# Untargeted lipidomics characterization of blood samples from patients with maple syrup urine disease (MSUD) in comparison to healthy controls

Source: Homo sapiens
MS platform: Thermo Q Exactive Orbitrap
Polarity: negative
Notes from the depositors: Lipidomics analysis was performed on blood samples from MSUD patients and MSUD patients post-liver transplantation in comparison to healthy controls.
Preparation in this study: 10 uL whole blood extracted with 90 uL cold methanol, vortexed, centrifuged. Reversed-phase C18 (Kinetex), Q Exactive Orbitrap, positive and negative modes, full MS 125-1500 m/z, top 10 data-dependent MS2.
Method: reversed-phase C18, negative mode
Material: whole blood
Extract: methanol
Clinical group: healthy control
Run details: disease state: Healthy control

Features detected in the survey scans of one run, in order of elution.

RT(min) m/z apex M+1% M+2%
2.10 351.221 6.1e4 - -
2.10 617.245 5.1e4 - -
2.10 1115.601 4.7e4 - -
2.10 669.297 4.4e4 - -
2.10 904.483 4.3e4 - -
2.10 618.247 3.6e4 - -
2.10 1159.626 3.0e4 - -
2.10 218.006 2.7e4 - -
2.11 489.359 1.6e5 35 -
2.11 535.305 1.3e5 - -
2.11 690.436 1.1e5 - -
2.11 453.359 8.8e4 - -
2.11 443.301 8.5e4 - -
2.11 553.411 6.4e4 - -
2.11 447.312 6.1e4 - -
2.11 567.290 4.4e4 - -
2.11 574.396 4.1e4 - -
2.11 241.181 2.9e4 - -
2.11 467.286 2.7e4 - -
2.12 1091.560 2.5e5 67 -
2.12 321.211 1.7e5 - -
2.12 545.277 1.3e5 - -
2.12 431.317 1.3e5 32 -
2.12 738.382 8.3e4 - -
2.12 493.300 6.8e4 - -
2.12 393.302 5.4e4 - -
2.12 734.389 5.4e4 - -
2.12 720.445 3.8e4 - -
2.12 682.394 3.7e4 - -
2.13 622.372 2.8e5 36 -
2.13 353.216 1.3e5 - -
2.13 694.394 1.2e5 - -
2.13 930.498 1.2e5 49 -
2.13 648.388 1.2e5 - -
2.13 585.364 1.2e5 - -
2.13 652.347 1.1e5 - -
2.13 419.317 1.1e5 - -
2.13 750.384 7.3e4 - -
2.13 203.092 6.6e4 - -
2.13 434.267 5.9e4 - -
2.13 490.294 5.3e4 - -
2.13 720.376 4.9e4 - -
2.13 431.227 4.8e4 - -
2.13 752.399 4.6e4 - -
2.13 724.405 4.4e4 - -
2.13 638.331 4.2e4 - -
2.13 491.338 4.0e4 - -
2.13 708.373 4.0e4 - -
2.13 1191.613 3.9e4 - -
2.13 429.301 3.7e4 - -
2.13 762.420 3.7e4 - -
2.14 636.388 2.8e5 34 -
2.14 556.327 1.8e5 - -
2.14 530.302 1.8e5 - -
2.14 138.587 1.5e5 - -
2.14 1119.634 1.5e5 70 -
2.14 481.298 1.4e5 - -
2.14 584.357 1.4e5 - -
2.14 573.289 1.3e5 55 -
2.14 409.236 1.0e5 - -
2.14 504.310 8.7e4 - -
2.14 678.363 8.3e4 - -
2.14 341.270 6.7e4 - -
2.14 678.435 6.3e4 - -
2.14 708.408 5.0e4 - -
2.14 492.378 4.8e4 - -
2.14 533.385 4.7e4 - -
2.14 804.503 4.4e4 - -
2.14 694.358 4.3e4 - -
2.14 381.247 4.1e4 - -
2.14 522.240 4.1e4 - -
2.14 790.416 3.7e4 - -
2.14 744.410 3.7e4 - -
2.14 572.282 3.5e4 - -
2.14 887.550 3.5e4 - -
2.14 610.749 3.4e4 - -
2.16 1075.696 1.7e5 - -
2.16 652.324 1.1e5 - -
2.16 1117.569 7.8e4 48 -
2.16 173.045 6.0e4 - -
2.16 422.268 5.9e4 - -
2.16 778.415 5.8e4 - -
2.16 674.404 5.4e4 - -
2.16 227.128 3.8e4 - -
2.16 928.483 3.6e4 - -
2.17 1051.565 2.0e5 59 -
2.17 638.369 1.9e5 48 -
2.17 538.315 1.8e5 - -
2.17 134.893 1.6e5 - -
2.17 1077.577 1.5e5 - -
2.17 517.390 1.2e5 40 -
2.17 399.268 1.0e5 - -
2.17 507.314 8.9e4 - -
2.17 710.390 7.9e4 - -
2.17 185.081 6.3e4 - -
2.17 538.288 5.4e4 - -
2.17 766.413 4.8e4 - -
2.17 649.391 4.8e4 - -
2.17 702.399 4.7e4 - -
2.17 145.049 4.6e4 - -
2.17 760.404 4.4e4 - -
2.17 606.342 4.3e4 - -
2.17 169.086 4.2e4 - -
2.17 748.404 4.2e4 - -
2.17 667.366 3.7e4 - -
2.17 173.081 3.4e4 - -
2.18 534.282 2.6e5 - -
2.18 697.357 1.2e5 50 -
2.18 513.416 1.2e5 - -
2.18 712.406 1.0e5 - -
2.18 609.749 6.2e4 - -
2.18 704.379 6.0e4 - -
2.18 933.518 5.2e4 - -
2.18 644.319 4.5e4 - -
2.18 946.493 4.1e4 - -
2.18 632.357 4.1e4 - -
2.18 369.301 3.8e4 - -
2.18 720.410 3.7e4 - -
2.18 242.176 3.5e4 - -
2.18 201.113 3.2e4 - -
2.18 746.388 2.9e4 - -
2.20 973.626 1.8e5 - -
2.20 536.300 1.7e5 - -
2.20 668.379 1.7e5 - -
2.20 568.325 1.2e5 - -
2.20 858.477 6.9e4 - -
2.20 1177.635 5.1e4 - -
2.20 306.201 4.4e4 - -
2.20 590.793 4.0e4 - -
2.20 227.165 3.6e4 - -
2.21 1146.711 2.3e5 64 -
2.21 706.394 1.8e5 42 -
2.21 514.244 1.7e5 54 -
2.21 634.373 1.7e5 - -
2.21 566.346 1.7e5 - -
2.21 915.507 1.6e5 - -
2.21 712.441 1.5e5 - -
2.21 662.367 1.2e5 - -
2.21 342.247 1.2e5 - -
2.21 1075.566 1.2e5 69 -
2.21 692.378 9.5e4 - -
2.21 722.388 8.6e4 - -
2.21 912.488 8.4e4 - -
2.21 472.234 8.0e4 46 -
2.21 738.456 7.1e4 - -
2.21 620.357 5.8e4 - -
2.21 611.489 5.4e4 - -
2.21 937.493 4.6e4 - -
2.21 724.440 3.9e4 - -
2.22 267.233 2.4e5 - -
2.22 804.400 1.9e5 - -
2.22 600.412 8.5e4 - -
2.22 599.379 5.7e4 - -
2.24 648.352 2.4e5 34 -
2.24 630.378 1.5e5 - -
2.24 1137.643 1.0e5 69 54
2.24 613.395 9.3e4 - -
2.24 618.797 9.0e4 - -
2.24 508.304 8.8e4 - -
2.24 562.315 6.2e4 - -
2.24 780.468 4.6e4 - -
2.24 921.499 2.6e5 54 23
2.24 1161.641 2.2e5 63 -
2.24 560.298 2.1e5 - -
2.24 510.320 1.7e5 - -
2.24 1163.654 1.7e5 68 -
2.24 564.331 1.4e5 - -
2.24 608.357 1.2e5 - -
2.24 666.399 1.1e5 - -
2.24 407.317 1.1e5 - -
2.24 610.373 1.1e5 - -
2.24 674.368 9.9e4 - -
2.24 662.404 9.6e4 - -
2.24 750.417 7.8e4 - -
2.24 1101.579 7.1e4 - -
2.24 764.472 5.7e4 - -
2.24 525.416 5.4e4 - -
2.24 610.248 5.0e4 - -
2.24 183.102 3.8e4 - -
2.24 550.287 3.5e4 - -
2.24 221.081 3.5e4 - -
2.24 1179.649 3.0e4 - -
2.27 457.317 3.1e5 30 -
2.27 576.331 3.0e5 32 -
2.27 914.504 2.7e5 - -
2.27 319.228 2.2e5 - -
2.27 466.330 1.9e5 - -
2.27 1133.608 1.0e5 72 -
2.27 710.426 9.6e4 - -
2.27 734.425 9.5e4 41 -
2.27 325.166 8.0e4 - -
2.27 590.346 7.4e4 - -
2.27 567.290 6.8e4 - -
2.27 651.341 5.8e4 - -
2.27 732.410 5.2e4 - -
2.27 846.477 5.2e4 - -
2.27 913.491 4.3e4 - -
2.27 273.098 4.3e4 - -
2.27 892.585 3.2e4 - -
2.28 916.519 2.8e5 51 -
